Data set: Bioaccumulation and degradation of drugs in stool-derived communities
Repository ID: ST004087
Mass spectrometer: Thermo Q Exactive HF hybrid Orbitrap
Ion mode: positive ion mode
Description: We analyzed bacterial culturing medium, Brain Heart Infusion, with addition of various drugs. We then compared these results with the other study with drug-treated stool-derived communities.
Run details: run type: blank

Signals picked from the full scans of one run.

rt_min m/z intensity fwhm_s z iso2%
0.03 118.4604 3.3e3 1 - -
0.10 206.7235 3.1e3 1 - -
0.12 206.7219 3.4e3 1 - -
0.17 206.7215 3.2e3 2 - -
0.23 206.7213 3.1e3 1 - -
0.30 206.7217 3.2e3 2 - -
0.34 259.8942 9.2e5 1 - -
0.34 212.0741 8.6e5 1 - -
0.34 130.9665 7.5e5 2 - -
0.34 314.8498 6.9e5 2 - -
0.34 141.9540 6.6e5 2 - -
0.34 141.9521 6.6e5 2 - -
0.34 130.0976 6.6e5 1 - -
0.34 141.9651 6.3e5 2 - -
0.34 462.7272 6.2e5 1 - -
0.34 368.7935 5.9e5 1 - -
0.34 114.9644 5.6e5 2 - -
0.34 70.0656 5.6e5 2 - -
0.34 141.9897 5.5e5 1 - -
0.34 334.8074 5.3e5 1 - -
0.34 158.1176 4.7e5 2 - -
0.34 114.9565 3.6e5 2 - -
0.34 96.9722 3.4e5 2 - -
0.34 142.1226 3.1e5 2 - -
0.34 291.8845 9.1e5 2 - -
0.34 357.8233 8.6e5 1 - -
0.34 95.9738 8.2e5 2 - -
0.34 107.0705 8.2e5 3 - -
0.34 116.9721 7.7e5 1 - -
0.34 318.8867 7.4e5 2 - -
0.34 355.8761 6.9e5 2 - -
0.34 96.9615 6.2e5 2 - -
0.34 209.9461 5.7e5 2 - -
0.34 202.1228 5.6e5 2 - -
0.34 147.9774 5.3e5 1 - -
0.34 163.9650 5.1e5 1 - -
0.34 177.9798 4.3e5 1 - -
0.34 210.0583 4.3e5 2 - -
0.34 89.0601 4.1e5 2 - -
0.34 112.9562 4.0e5 2 - -
